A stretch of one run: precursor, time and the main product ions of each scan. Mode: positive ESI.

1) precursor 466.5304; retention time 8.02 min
107.089 | 12
111.077 | 12
219.175 | 8
241.136 | 12
267.145 | 11
287.278 | 12
319.260 | 9
333.764 | 10
382.348 | 8
466.533 | 100

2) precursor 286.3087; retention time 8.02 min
112.145 | 32
129.117 | 5
195.880 | 22
207.110 | 21
245.894 | 15
264.897 | 25
269.144 | 16
284.329 | 16
286.312 | 100

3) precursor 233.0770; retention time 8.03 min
101.058 | 27
105.031 | 25
188.127 | 28
191.108 | 18
191.157 | 31
210.975 | 16
233.080 | 100

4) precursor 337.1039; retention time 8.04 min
95.050 | 12
161.095 | 7
241.044 | 8
292.187 | 7
295.115 | 8
322.071 | 2
333.762 | 5
333.871 | 4
335.324 | 5
337.106 | 100

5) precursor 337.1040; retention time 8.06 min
144.142 | 7
191.179 | 6
230.909 | 2
319.281 | 4
334.857 | 5
335.186 | 7
335.218 | 4
335.243 | 3
335.295 | 6
337.105 | 100

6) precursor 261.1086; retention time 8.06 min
95.050 | 23
129.837 | 5
132.999 | 23
153.085 | 24
168.081 | 31
175.990 | 17
251.910 | 13
254.903 | 17
261.108 | 100

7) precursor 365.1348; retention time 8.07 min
115.154 | 22
196.033 | 23
245.909 | 13
251.089 | 15
294.174 | 13
304.103 | 20
348.160 | 15
363.186 | 24
363.220 | 13
365.132 | 100

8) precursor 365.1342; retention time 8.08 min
135.109 | 19
175.119 | 16
245.035 | 29
267.190 | 18
271.917 | 17
358.212 | 5
363.191 | 24
363.220 | 22
363.246 | 18
365.135 | 100

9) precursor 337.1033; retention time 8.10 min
201.019 | 11
235.772 | 8
310.860 | 7
313.937 | 12
335.180 | 10
335.188 | 9
337.106 | 100

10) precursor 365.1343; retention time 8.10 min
99.044 | 22
117.094 | 28
138.107 | 19
167.076 | 12
234.161 | 15
282.759 | 18
285.034 | 11
309.150 | 13
329.185 | 12
365.131 | 100

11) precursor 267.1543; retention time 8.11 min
222.056 | 21
267.157 | 100

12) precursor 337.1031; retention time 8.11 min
319.235 | 9
335.181 | 14
335.240 | 6
337.105 | 100

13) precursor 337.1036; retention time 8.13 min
90.984 | 3
279.160 | 13
323.078 | 15
335.186 | 16
335.225 | 9
337.105 | 100

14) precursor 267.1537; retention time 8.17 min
95.087 | 32
111.075 | 17
115.111 | 20
138.028 | 5
166.079 | 22
194.134 | 24
249.146 | 22
267.157 | 100

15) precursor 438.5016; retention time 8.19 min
94.070 | 19
233.081 | 12
268.113 | 13
269.131 | 16
299.242 | 12
317.331 | 15
384.853 | 12
394.828 | 13
423.362 | 22
438.502 | 100

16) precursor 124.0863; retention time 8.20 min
98.063 | 10
124.086 | 100

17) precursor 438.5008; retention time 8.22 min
175.006 | 21
223.128 | 17
243.762 | 26
306.278 | 23
353.276 | 26
397.157 | 19
416.939 | 23
422.431 | 18
424.336 | 25
438.500 | 100

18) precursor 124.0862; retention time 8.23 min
107.948 | 16
124.086 | 100

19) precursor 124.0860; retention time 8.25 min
123.090 | 18
123.949 | 10
123.969 | 5
124.039 | 9
124.087 | 100

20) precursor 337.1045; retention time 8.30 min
74.994 | 6
184.897 | 4
312.999 | 10
319.059 | 6
319.276 | 11
335.038 | 4
335.195 | 7
335.229 | 4
335.271 | 10
337.105 | 100

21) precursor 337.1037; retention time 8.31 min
117.094 | 8
298.174 | 10
318.065 | 5
319.185 | 9
335.178 | 7
335.223 | 5
337.105 | 100

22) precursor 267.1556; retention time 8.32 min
95.083 | 30
98.052 | 17
135.114 | 26
163.148 | 22
171.124 | 16
194.114 | 9
249.149 | 18
256.135 | 14
265.154 | 22
267.159 | 100

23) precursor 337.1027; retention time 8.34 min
223.232 | 9
226.203 | 9
256.272 | 12
281.194 | 8
293.116 | 8
301.221 | 14
314.032 | 11
333.880 | 6
335.179 | 7
337.105 | 100

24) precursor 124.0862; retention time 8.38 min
123.967 | 8
124.037 | 11
124.088 | 100

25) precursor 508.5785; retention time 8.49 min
167.097 | 67
170.107 | 74
209.113 | 90
223.129 | 62
256.273 | 100
256.311 | 67
324.990 | 62
367.240 | 54
380.727 | 82
453.791 | 87

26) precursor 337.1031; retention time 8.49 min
100.080 | 12
149.142 | 10
198.187 | 6
221.111 | 8
273.092 | 11
321.246 | 6
335.135 | 7
335.191 | 10
337.106 | 100

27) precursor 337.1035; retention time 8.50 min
132.069 | 10
167.146 | 14
254.299 | 16
322.306 | 9
332.878 | 4
337.104 | 100

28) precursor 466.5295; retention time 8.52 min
115.113 | 20
119.085 | 17
125.103 | 20
136.065 | 19
225.051 | 17
225.108 | 15
295.005 | 15
317.008 | 17
424.398 | 15
466.535 | 100

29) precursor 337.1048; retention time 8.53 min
168.981 | 9
173.151 | 8
253.122 | 10
301.211 | 8
320.196 | 11
334.161 | 3
335.103 | 7
335.217 | 11
337.106 | 100

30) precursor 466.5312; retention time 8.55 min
101.068 | 13
242.293 | 9
290.126 | 8
297.218 | 14
378.343 | 10
420.338 | 9
433.293 | 8
464.473 | 8
464.903 | 7
466.531 | 100

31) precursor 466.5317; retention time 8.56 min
171.121 | 12
256.262 | 18
297.214 | 24
327.265 | 6
330.961 | 19
331.070 | 8
433.455 | 14
460.935 | 8
464.499 | 12
466.530 | 100

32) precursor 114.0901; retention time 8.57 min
114.090 | 100

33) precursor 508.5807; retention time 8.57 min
99.074 | 12
211.101 | 16
256.246 | 16
319.273 | 13
407.370 | 21
447.818 | 14
472.750 | 19
505.309 | 15
506.359 | 18
508.579 | 100

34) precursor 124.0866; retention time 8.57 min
123.057 | 8
123.092 | 11
123.929 | 13
124.038 | 10
124.086 | 100

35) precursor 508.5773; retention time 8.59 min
147.108 | 13
197.083 | 20
261.112 | 22
266.143 | 11
268.301 | 19
276.115 | 21
342.778 | 18
349.254 | 15
442.282 | 13
508.577 | 100

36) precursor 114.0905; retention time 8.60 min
108.898 | 20
114.091 | 100

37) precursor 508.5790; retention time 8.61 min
228.281 | 14
236.802 | 12
256.269 | 8
257.271 | 12
349.254 | 12
505.301 | 10
505.333 | 9
506.562 | 10
507.035 | 12
508.581 | 100

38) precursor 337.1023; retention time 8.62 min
87.037 | 9
95.091 | 14
190.098 | 5
190.928 | 9
237.130 | 9
304.222 | 10
317.210 | 9
319.246 | 11
334.857 | 14
337.107 | 100

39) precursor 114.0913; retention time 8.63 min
101.947 | 11
114.091 | 100

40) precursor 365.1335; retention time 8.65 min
133.085 | 22
181.006 | 14
198.119 | 18
243.093 | 20
319.388 | 28
325.199 | 22
330.256 | 15
345.164 | 18
363.194 | 12
365.133 | 100

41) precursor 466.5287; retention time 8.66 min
95.050 | 76
115.088 | 94
190.895 | 100
233.075 | 55
284.826 | 61
313.056 | 76
347.741 | 70
423.415 | 45
427.140 | 58
462.374 | 64

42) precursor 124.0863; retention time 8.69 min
83.062 | 6
124.088 | 100

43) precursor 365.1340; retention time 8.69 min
173.151 | 19
195.100 | 13
253.110 | 15
336.824 | 7
347.321 | 7
349.238 | 17
363.288 | 9
365.137 | 100

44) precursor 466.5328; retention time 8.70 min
101.054 | 18
157.100 | 14
163.110 | 21
235.107 | 16
259.095 | 20
270.321 | 14
289.235 | 23
447.397 | 17
455.254 | 13
466.533 | 100

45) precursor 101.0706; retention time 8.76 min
100.510 | 23
101.055 | 18
101.070 | 100

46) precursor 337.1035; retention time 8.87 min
151.100 | 7
205.077 | 4
263.201 | 4
280.263 | 4
319.295 | 7
320.196 | 3
335.148 | 2
335.186 | 7
335.213 | 4
337.103 | 100

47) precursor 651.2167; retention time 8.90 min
85.062 | 23
101.098 | 18
286.832 | 28
328.694 | 22
337.102 | 100
337.873 | 30
347.736 | 22
575.392 | 18
637.187 | 24
649.238 | 26

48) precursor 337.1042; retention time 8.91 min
99.046 | 5
100.073 | 6
167.066 | 6
176.049 | 6
279.151 | 6
321.309 | 5
335.138 | 5
335.168 | 7
335.227 | 7
337.106 | 100

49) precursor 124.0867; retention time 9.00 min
123.092 | 13
123.945 | 4
124.037 | 8
124.087 | 100

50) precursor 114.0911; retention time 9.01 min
114.092 | 100

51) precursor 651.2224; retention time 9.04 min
133.087 | 16
195.061 | 14
308.149 | 15
337.105 | 100
339.127 | 14
380.745 | 14
450.731 | 15
554.870 | 17
647.790 | 25
648.107 | 17

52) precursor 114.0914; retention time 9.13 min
114.092 | 100

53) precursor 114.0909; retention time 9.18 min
86.845 | 3
114.092 | 100

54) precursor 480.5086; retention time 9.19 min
198.189 | 9
228.202 | 8
256.264 | 16
295.148 | 8
313.119 | 6
338.100 | 6
465.534 | 8
477.308 | 5
477.565 | 5
480.513 | 100

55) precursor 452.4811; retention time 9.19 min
162.028 | 25
179.140 | 27
200.193 | 20
228.240 | 25
235.085 | 19
293.119 | 24
317.146 | 23
330.161 | 20
424.341 | 22
452.482 | 100

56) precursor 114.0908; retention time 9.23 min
78.606 | 5
114.092 | 100

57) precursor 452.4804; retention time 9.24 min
119.080 | 11
164.080 | 15
200.207 | 12
209.225 | 10
240.280 | 12
266.110 | 11
266.786 | 10
284.301 | 11
326.351 | 13
452.484 | 100

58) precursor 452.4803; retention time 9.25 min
222.130 | 18
228.211 | 16
256.256 | 13
265.040 | 12
267.148 | 8
277.102 | 11
282.023 | 9
360.939 | 11
448.384 | 10
452.482 | 100

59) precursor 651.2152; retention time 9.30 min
173.156 | 17
175.135 | 15
233.172 | 21
269.304 | 15
334.325 | 17
337.101 | 100
337.164 | 14
338.109 | 24
583.388 | 18
604.411 | 16

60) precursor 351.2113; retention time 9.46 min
145.016 | 21
233.077 | 15
293.143 | 17
333.211 | 24
334.161 | 13
335.250 | 13
335.279 | 17
337.233 | 15
349.201 | 19
351.212 | 100

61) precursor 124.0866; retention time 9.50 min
123.077 | 2
123.093 | 12
124.038 | 3
124.086 | 100
124.113 | 3

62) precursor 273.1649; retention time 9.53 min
92.867 | 5
191.104 | 20
235.161 | 10
237.184 | 15
244.914 | 5
268.024 | 15
271.153 | 25
273.165 | 100

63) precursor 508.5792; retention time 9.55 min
128.110 | 13
185.950 | 14
209.945 | 15
256.262 | 14
265.150 | 12
265.185 | 13
267.157 | 20
314.096 | 13
506.514 | 16
508.581 | 100

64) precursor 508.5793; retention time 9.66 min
123.121 | 18
242.281 | 12
256.269 | 14
263.136 | 14
447.383 | 14
466.330 | 16
469.385 | 17
489.815 | 15
506.492 | 14
508.582 | 100

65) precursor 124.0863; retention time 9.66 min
123.093 | 11
123.761 | 3
124.038 | 6
124.086 | 100
124.435 | 4

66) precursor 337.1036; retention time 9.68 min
101.046 | 3
138.904 | 4
181.083 | 6
195.871 | 3
260.976 | 3
278.143 | 3
319.181 | 5
321.202 | 5
335.183 | 9
337.103 | 100

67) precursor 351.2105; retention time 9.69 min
101.060 | 20
102.130 | 19
133.087 | 17
151.093 | 24
185.190 | 19
234.079 | 22
335.243 | 26
349.188 | 16
349.257 | 24
351.210 | 100

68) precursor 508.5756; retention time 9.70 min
104.987 | 18
193.014 | 13
253.265 | 19
281.297 | 14
282.277 | 19
317.185 | 14
358.816 | 16
489.811 | 14
505.356 | 18
508.582 | 100

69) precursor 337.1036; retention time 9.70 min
149.981 | 4
184.100 | 5
201.048 | 5
206.079 | 5
223.128 | 5
249.196 | 4
289.171 | 6
320.281 | 4
335.185 | 5
337.104 | 100

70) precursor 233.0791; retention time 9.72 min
107.069 | 8
208.908 | 21
233.080 | 100

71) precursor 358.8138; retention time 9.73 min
163.075 | 100
163.097 | 25
190.905 | 27
196.203 | 21
209.899 | 17
225.153 | 20
340.963 | 23
343.149 | 22
357.221 | 18
357.227 | 30

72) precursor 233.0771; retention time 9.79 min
105.071 | 22
137.177 | 29
217.104 | 20
226.997 | 23
233.076 | 100

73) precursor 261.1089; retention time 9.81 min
85.102 | 22
141.984 | 16
160.070 | 16
179.919 | 4
202.102 | 15
207.167 | 12
227.162 | 15
243.159 | 21
246.109 | 19
261.109 | 100

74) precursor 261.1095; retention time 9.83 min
138.105 | 28
159.031 | 14
180.179 | 25
185.106 | 15
206.188 | 10
207.147 | 15
225.153 | 13
227.147 | 11
261.109 | 100

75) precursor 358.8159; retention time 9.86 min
105.033 | 27
163.078 | 100
164.062 | 15
190.902 | 19
208.896 | 25
226.931 | 22
292.203 | 12
315.205 | 21
342.115 | 17
357.220 | 54

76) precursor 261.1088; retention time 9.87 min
109.098 | 16
261.110 | 100

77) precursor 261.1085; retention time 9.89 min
90.974 | 9
96.041 | 6
202.080 | 8
225.144 | 10
238.887 | 8
245.123 | 13
259.207 | 12
261.110 | 100

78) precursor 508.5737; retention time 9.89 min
101.070 | 20
192.066 | 16
200.004 | 15
256.297 | 17
286.954 | 15
340.084 | 16
439.025 | 19
444.819 | 19
490.847 | 14
508.571 | 100

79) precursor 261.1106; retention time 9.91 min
90.978 | 14
134.822 | 3
135.082 | 9
150.096 | 19
173.138 | 15
199.110 | 17
203.072 | 9
261.107 | 100

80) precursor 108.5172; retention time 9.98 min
82.055 | 47
89.952 | 45
90.946 | 37
90.969 | 60
98.015 | 100
98.969 | 68
100.012 | 38
104.940 | 20

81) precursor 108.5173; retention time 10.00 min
90.948 | 26
90.993 | 38
97.991 | 16
98.013 | 100
100.016 | 35
101.008 | 64

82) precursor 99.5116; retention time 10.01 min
88.004 | 100
91.030 | 88
97.033 | 88

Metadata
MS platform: maXis
Study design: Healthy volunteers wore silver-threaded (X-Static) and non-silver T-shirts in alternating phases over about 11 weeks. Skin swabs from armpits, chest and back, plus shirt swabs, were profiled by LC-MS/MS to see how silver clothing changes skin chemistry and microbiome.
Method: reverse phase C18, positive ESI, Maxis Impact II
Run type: blank
Study: Lululemon clothes study
